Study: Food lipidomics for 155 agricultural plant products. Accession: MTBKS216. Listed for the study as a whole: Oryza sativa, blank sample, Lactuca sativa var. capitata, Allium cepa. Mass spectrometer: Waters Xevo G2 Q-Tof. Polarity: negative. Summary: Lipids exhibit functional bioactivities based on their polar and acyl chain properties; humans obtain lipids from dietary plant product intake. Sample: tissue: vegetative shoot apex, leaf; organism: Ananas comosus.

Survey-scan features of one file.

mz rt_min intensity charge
830.599 6.05 2.2e2 -
115.006 6.05 4.3e2 -
1092.709 6.07 5.3e2 -
1029.742 6.07 3.9e2 -
699.483 6.07 3.4e2 -
814.627 6.08 7.2e2 -
1042.757 6.08 7.0e2 -
1065.723 6.08 6.7e2 1
197.811 6.10 5.6e2 -
701.509 6.10 3.0e2 -
199.803 6.10 2.7e2 -
698.493 6.10 2.4e2 -
159.975 6.11 3.2e2 -
1078.757 6.11 1.9e2 -
856.631 6.13 8.7e2 -
735.620 6.13 5.5e2 -
1071.718 6.13 4.5e2 -
1073.730 6.13 3.8e2 -
815.626 6.13 2.9e2 -
872.661 6.14 6.9e2 -
937.542 6.14 4.6e2 -
1073.715 6.14 3.6e2 -
756.667 6.14 3.5e2 -
871.661 6.15 6.7e2 -
1032.727 6.15 5.1e2 -
772.659 6.17 2.5e2 -
144.884 6.18 4.6e2 -
698.467 6.18 2.8e2 -
744.619 6.18 2.2e2 -
197.808 6.20 7.9e2 -
699.499 6.20 5.1e2 -
1007.768 6.20 2.5e2 -
603.572 6.21 4.0e2 -
754.658 6.21 3.6e2 -
134.037 6.21 2.4e2 -
320.715 6.23 5.4e2 -
825.636 6.23 4.1e2 -
899.678 6.23 2.0e2 -
1032.774 6.23 5.4e2 -
696.475 6.23 4.2e2 -
142.881 6.23 3.0e2 -
901.660 6.23 2.9e2 -
130.041 6.23 2.3e2 -
195.812 6.24 6.0e2 -
991.741 6.24 5.4e2 1
101.934 6.24 2.7e2 -
1127.715 6.24 4.1e2 -
827.625 6.24 4.1e2 -
115.003 6.24 2.5e2 -
944.738 6.25 7.3e2 1
934.709 6.25 4.6e2 -
887.674 6.25 7.3e2 1
576.539 6.25 7.0e2 -
575.544 6.25 4.2e2 -
870.619 6.26 5.5e2 -
615.503 6.26 2.8e2 -
485.280 6.26 2.0e2 -
1153.733 6.26 4.1e2 1
1095.759 6.26 3.8e2 -
980.762 6.26 3.4e2 -
1216.757 6.26 3.0e2 -
914.688 6.26 5.2e2 -
853.635 6.26 3.2e2 -
1169.740 6.26 2.5e2 -
902.671 6.27 7.2e2 1
899.697 6.27 5.5e2 -
765.615 6.27 4.4e2 -
913.684 6.27 2.9e2 -
813.649 6.27 2.5e2 -
934.693 6.27 2.4e2 -
826.636 6.27 5.1e2 -
669.449 6.27 3.8e2 1
938.633 6.27 3.0e2 -
527.459 6.27 3.0e2 -
1055.767 6.28 8.4e2 1
136.050 6.28 3.9e2 -
593.548 6.28 3.1e2 -
575.531 6.29 4.5e2 -
191.021 6.29 4.4e2 -
123.058 6.29 3.3e2 -
870.562 6.30 7.1e2 -
899.652 6.30 2.9e2 -
925.628 6.30 2.2e2 -
884.637 6.31 3.4e2 -
1018.777 6.31 3.4e2 -
1017.748 6.31 2.9e2 -
769.620 6.31 2.6e2 -
1081.748 6.31 2.6e2 -
1079.720 6.32 5.2e2 -
1075.756 6.32 4.7e2 -
673.474 6.33 7.4e2 -
696.459 6.33 4.1e2 -
182.839 6.33 3.8e2 -
863.652 6.33 1.9e2 -
861.686 6.34 5.2e2 1
1049.713 6.34 3.9e2 -
134.034 6.34 2.5e2 -
1047.732 6.36 8.1e2 -
808.633 6.36 8.0e2 -
896.619 6.36 5.5e2 -
674.488 6.36 5.0e2 -
795.694 6.36 4.6e2 -
173.012 6.36 3.3e2 -
630.552 6.36 3.3e2 -
850.679 6.36 2.5e2 -
322.718 6.37 4.4e2 -
844.689 6.37 4.1e2 -
1048.722 6.37 3.1e2 -
111.006 6.37 2.1e2 -
134.896 6.37 1.9e2 -
130.040 6.38 2.0e2 -
786.676 6.38 1.9e2 -
1106.701 6.40 8.2e2 -
873.663 6.40 7.5e2 -
320.715 6.40 6.6e2 -
804.573 6.40 4.7e2 -
199.805 6.40 3.6e2 -
1063.727 6.41 4.2e2 -
1125.715 6.41 2.4e2 -
698.476 6.44 4.0e2 -
191.024 6.44 3.3e2 -
121.040 6.44 2.3e2 -
767.622 6.46 3.0e2 -
1129.743 6.47 4.2e2 -
1089.723 6.47 3.6e2 -
673.483 6.49 5.9e2 -
1115.764 6.49 5.5e2 -
1094.762 6.50 8.3e2 -
698.492 6.50 4.0e2 -
1117.778 6.50 3.7e2 -
766.621 6.52 7.1e2 -
873.688 6.52 6.9e2 -
672.468 6.52 6.0e2 -
1130.748 6.52 3.6e2 -
134.035 6.53 4.9e2 -
219.847 6.53 2.3e2 -
827.664 6.53 5.2e2 -
857.676 6.53 2.5e2 -
1225.841 6.53 2.4e2 -
913.703 6.54 8.2e2 1
115.004 6.54 4.0e2 -
993.762 6.54 2.7e2 -
1035.778 6.54 2.3e2 -
764.610 6.55 7.0e2 1
549.524 6.55 6.9e2 -
583.474 6.55 6.7e2 -
922.652 6.55 6.5e2 -
1105.764 6.55 6.4e2 -
915.686 6.55 5.3e2 1
617.522 6.55 2.4e2 -
199.805 6.56 3.3e2 -
1106.787 6.56 2.6e2 -
1093.762 6.56 7.0e2 -
1095.757 6.56 5.1e2 -
1199.827 6.56 3.3e2 -
923.672 6.56 2.6e2 -
1120.777 6.57 4.8e2 1
905.672 6.57 3.2e2 -
955.589 6.57 3.0e2 -
1096.776 6.57 2.4e2 -
1094.759 6.57 4.2e2 -
940.638 6.57 3.4e2 -
954.585 6.57 2.7e2 -
101.932 6.57 2.2e2 -
127.053 6.57 2.0e2 -
465.466 6.58 5.1e2 -
775.609 6.58 4.8e2 1
771.690 6.59 6.9e2 -
142.882 6.59 4.6e2 -
107.025 6.59 3.5e2 -
1005.746 6.60 3.9e2 -
780.702 6.60 2.8e2 -
173.010 6.60 2.2e2 -
1058.795 6.61 6.9e2 -
762.658 6.61 4.6e2 -
724.678 6.61 4.5e2 -
674.491 6.61 2.3e2 -
699.496 6.61 7.1e2 -
1049.733 6.61 5.9e2 -
1050.755 6.61 4.0e2 -
779.683 6.61 3.4e2 -
905.698 6.61 2.3e2 -
828.675 6.62 4.6e2 -
778.703 6.62 2.8e2 -
787.676 6.63 6.8e2 -
885.671 6.63 4.4e2 -
779.711 6.63 3.4e2 -
1231.889 6.63 2.0e2 -
877.666 6.63 5.6e2 -
780.686 6.63 3.6e2 -
906.669 6.64 2.1e2 -
857.662 6.64 1.9e2 -
1051.734 6.64 4.9e2 -
792.636 6.64 4.8e2 -
159.974 6.64 3.4e2 -
788.671 6.64 2.8e2 -
134.039 6.64 2.1e2 -
1086.798 6.64 8.2e2 -
589.443 6.64 3.2e2 -
121.037 6.64 2.9e2 -
